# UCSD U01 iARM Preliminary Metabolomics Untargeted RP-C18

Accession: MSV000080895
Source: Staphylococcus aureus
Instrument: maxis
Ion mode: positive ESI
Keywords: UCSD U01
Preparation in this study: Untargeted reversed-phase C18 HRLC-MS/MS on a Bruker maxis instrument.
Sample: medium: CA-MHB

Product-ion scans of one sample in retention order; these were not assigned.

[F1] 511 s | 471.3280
m/z 115.072 (I 83);
m/z 222.978 (I 74);
m/z 255.235 (I 71);
m/z 357.145 (I 72);
m/z 396.093 (I 75);
m/z 422.426 (I 98);
m/z 428.273 (I 75);
m/z 431.434 (I 78);
m/z 469.320 (I 140);
m/z 471.327 (I 999)

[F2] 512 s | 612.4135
m/z 87.042 (I 57);
m/z 117.091 (I 60);
m/z 157.110 (I 44);
m/z 310.311 (I 54);
m/z 313.199 (I 54);
m/z 389.249 (I 43);
m/z 487.330 (I 51);
m/z 609.349 (I 84);
m/z 610.338 (I 70);
m/z 612.412 (I 999)

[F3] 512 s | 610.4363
m/z 109.104 (I 221);
m/z 117.094 (I 999);
m/z 175.133 (I 604);
m/z 233.173 (I 288);
m/z 241.212 (I 209);
m/z 250.176 (I 218);
m/z 282.279 (I 212);
m/z 310.307 (I 313);
m/z 313.202 (I 322);
m/z 505.336 (I 218)

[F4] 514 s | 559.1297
m/z 184.890 (I 135);
m/z 225.044 (I 390);
m/z 227.035 (I 149);
m/z 287.003 (I 183);
m/z 299.060 (I 180);
m/z 301.062 (I 155);
m/z 302.053 (I 164);
m/z 356.070 (I 177);
m/z 357.068 (I 191);
m/z 559.130 (I 999)

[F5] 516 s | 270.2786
m/z 81.076 (I 127);
m/z 102.968 (I 95);
m/z 111.080 (I 121);
m/z 144.060 (I 127);
m/z 172.087 (I 101);
m/z 189.102 (I 106);
m/z 230.108 (I 101);
m/z 230.137 (I 248);
m/z 254.157 (I 90);
m/z 270.277 (I 999)

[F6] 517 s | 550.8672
m/z 87.046 (I 999);
m/z 145.090 (I 436);
m/z 196.876 (I 403);
m/z 206.899 (I 423);
m/z 225.037 (I 430);
m/z 229.154 (I 410);
m/z 415.286 (I 403);
m/z 494.328 (I 443);
m/z 530.344 (I 767);
m/z 530.844 (I 483)

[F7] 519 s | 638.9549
m/z 117.090 (I 732);
m/z 233.171 (I 999);
m/z 234.177 (I 360);
m/z 255.158 (I 379);
m/z 389.243 (I 417);
m/z 447.291 (I 473);
m/z 448.281 (I 274);
m/z 505.338 (I 300);
m/z 554.859 (I 293);
m/z 621.414 (I 451)

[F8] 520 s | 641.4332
m/z 117.093 (I 123);
m/z 133.087 (I 76);
m/z 175.132 (I 57);
m/z 175.157 (I 43);
m/z 177.149 (I 40);
m/z 313.191 (I 55);
m/z 331.213 (I 43);
m/z 506.349 (I 46);
m/z 582.283 (I 45);
m/z 641.434 (I 999)

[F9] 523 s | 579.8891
m/z 87.047 (I 999);
m/z 118.095 (I 548);
m/z 341.197 (I 436);
m/z 381.297 (I 656);
m/z 399.231 (I 436);
m/z 417.246 (I 382);
m/z 520.261 (I 413);
m/z 533.330 (I 420);
m/z 559.359 (I 829);
m/z 559.857 (I 617)

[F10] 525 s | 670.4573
m/z 117.091 (I 92);
m/z 148.056 (I 32);
m/z 175.133 (I 61);
m/z 175.173 (I 35);
m/z 313.200 (I 55);
m/z 389.248 (I 33);
m/z 429.287 (I 35);
m/z 430.281 (I 53);
m/z 622.029 (I 42);
m/z 670.457 (I 999)

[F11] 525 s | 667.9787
m/z 117.092 (I 739);
m/z 175.133 (I 896);
m/z 184.895 (I 251);
m/z 186.129 (I 260);
m/z 233.173 (I 407);
m/z 291.213 (I 238);
m/z 313.201 (I 235);
m/z 389.253 (I 297);
m/z 429.283 (I 301);
m/z 622.028 (I 999)

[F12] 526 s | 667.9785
m/z 115.076 (I 200);
m/z 117.093 (I 422);
m/z 175.133 (I 387);
m/z 233.173 (I 626);
m/z 313.199 (I 201);
m/z 371.240 (I 201);
m/z 389.253 (I 220);
m/z 447.292 (I 328);
m/z 622.025 (I 999);
m/z 623.037 (I 197)

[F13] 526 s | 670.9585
m/z 117.092 (I 62);
m/z 175.134 (I 42);
m/z 313.196 (I 44);
m/z 314.202 (I 44);
m/z 389.253 (I 45);
m/z 447.299 (I 58);
m/z 546.358 (I 48);
m/z 668.177 (I 42);
m/z 669.448 (I 185);
m/z 670.959 (I 999)

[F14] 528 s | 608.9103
m/z 87.046 (I 999);
m/z 117.094 (I 229);
m/z 145.089 (I 169);
m/z 203.128 (I 222);
m/z 255.159 (I 229);
m/z 371.242 (I 122);
m/z 476.286 (I 121);
m/z 530.338 (I 122);
m/z 588.384 (I 266);
m/z 588.881 (I 473)

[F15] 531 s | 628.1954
m/z 223.064 (I 564);
m/z 225.043 (I 303);
m/z 285.010 (I 442);
m/z 286.008 (I 219);
m/z 299.061 (I 580);
m/z 300.059 (I 227);
m/z 355.069 (I 999);
m/z 356.070 (I 255);
m/z 357.069 (I 181);
m/z 371.100 (I 207)

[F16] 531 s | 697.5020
m/z 115.077 (I 341);
m/z 117.091 (I 999);
m/z 118.096 (I 364);
m/z 175.132 (I 672);
m/z 233.174 (I 760);
m/z 234.177 (I 433);
m/z 313.202 (I 305);
m/z 371.237 (I 433);
m/z 429.277 (I 347);
m/z 545.363 (I 356)

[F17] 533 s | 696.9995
m/z 117.092 (I 999);
m/z 175.135 (I 892);
m/z 176.136 (I 244);
m/z 186.122 (I 262);
m/z 233.174 (I 773);
m/z 313.198 (I 299);
m/z 389.261 (I 382);
m/z 429.279 (I 320);
m/z 563.375 (I 280);
m/z 679.460 (I 259)

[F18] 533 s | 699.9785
m/z 117.092 (I 36);
m/z 157.102 (I 41);
m/z 175.136 (I 70);
m/z 233.169 (I 72);
m/z 234.178 (I 39);
m/z 291.213 (I 35);
m/z 313.197 (I 44);
m/z 389.253 (I 72);
m/z 698.461 (I 109);
m/z 699.976 (I 999)

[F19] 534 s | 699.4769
m/z 115.079 (I 96);
m/z 117.096 (I 130);
m/z 175.132 (I 93);
m/z 313.201 (I 109);
m/z 371.239 (I 74);
m/z 389.254 (I 74);
m/z 390.248 (I 97);
m/z 447.299 (I 89);
m/z 505.333 (I 78);
m/z 699.479 (I 999)

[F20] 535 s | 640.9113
m/z 87.046 (I 110);
m/z 203.129 (I 56);
m/z 341.186 (I 70);
m/z 399.234 (I 65);
m/z 515.307 (I 50);
m/z 594.891 (I 51);
m/z 617.401 (I 151);
m/z 617.910 (I 114);
m/z 618.411 (I 55);
m/z 640.912 (I 999)

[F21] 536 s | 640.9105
m/z 87.047 (I 152);
m/z 124.097 (I 172);
m/z 309.918 (I 128);
m/z 342.200 (I 141);
m/z 417.245 (I 176);
m/z 475.282 (I 136);
m/z 533.333 (I 133);
m/z 617.411 (I 435);
m/z 617.899 (I 124);
m/z 640.911 (I 999)

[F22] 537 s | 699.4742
m/z 97.108 (I 197);
m/z 115.077 (I 319);
m/z 203.126 (I 244);
m/z 255.160 (I 223);
m/z 284.834 (I 191);
m/z 417.246 (I 244);
m/z 640.440 (I 186);
m/z 697.573 (I 207);
m/z 697.950 (I 229);
m/z 699.477 (I 999)

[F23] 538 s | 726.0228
m/z 99.086 (I 363);
m/z 117.092 (I 999);
m/z 175.134 (I 958);
m/z 204.153 (I 549);
m/z 233.176 (I 888);
m/z 291.216 (I 565);
m/z 313.197 (I 371);
m/z 389.254 (I 516);
m/z 447.298 (I 595);
m/z 677.443 (I 388)

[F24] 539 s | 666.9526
m/z 87.046 (I 999);
m/z 117.093 (I 315);
m/z 145.086 (I 310);
m/z 203.128 (I 209);
m/z 229.142 (I 195);
m/z 475.287 (I 246);
m/z 617.397 (I 189);
m/z 622.029 (I 611);
m/z 646.430 (I 376);
m/z 646.928 (I 299)

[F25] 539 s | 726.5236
m/z 117.092 (I 999);
m/z 175.133 (I 212);
m/z 186.123 (I 163);
m/z 215.148 (I 185);
m/z 233.176 (I 391);
m/z 291.215 (I 222);
m/z 313.195 (I 147);
m/z 429.280 (I 234);
m/z 447.294 (I 156);
m/z 487.328 (I 148)

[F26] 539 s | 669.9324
m/z 87.045 (I 108);
m/z 200.119 (I 55);
m/z 203.128 (I 67);
m/z 341.187 (I 48);
m/z 359.203 (I 54);
m/z 622.034 (I 70);
m/z 646.427 (I 106);
m/z 646.928 (I 103);
m/z 647.931 (I 51);
m/z 669.933 (I 999)

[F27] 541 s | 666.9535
m/z 87.046 (I 999);
m/z 145.088 (I 423);
m/z 175.134 (I 324);
m/z 200.128 (I 310);
m/z 203.128 (I 436);
m/z 233.174 (I 318);
m/z 359.205 (I 258);
m/z 622.029 (I 553);
m/z 646.427 (I 629);
m/z 647.434 (I 329)

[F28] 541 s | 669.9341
m/z 87.046 (I 299);
m/z 146.101 (I 79);
m/z 175.131 (I 81);
m/z 359.201 (I 76);
m/z 417.248 (I 102);
m/z 622.026 (I 156);
m/z 646.427 (I 121);
m/z 646.928 (I 186);
m/z 647.443 (I 102);
m/z 669.933 (I 999)

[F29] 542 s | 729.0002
m/z 115.078 (I 131);
m/z 117.094 (I 190);
m/z 175.133 (I 71);
m/z 217.178 (I 64);
m/z 233.176 (I 110);
m/z 273.167 (I 105);
m/z 389.248 (I 61);
m/z 622.418 (I 61);
m/z 727.488 (I 235);
m/z 728.998 (I 999)

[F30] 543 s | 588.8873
m/z 125.096 (I 155);
m/z 139.080 (I 153);
m/z 142.044 (I 238);
m/z 167.923 (I 163);
m/z 196.996 (I 153);
m/z 263.163 (I 173);
m/z 302.177 (I 173);
m/z 565.386 (I 298);
m/z 566.396 (I 333);
m/z 588.887 (I 999)
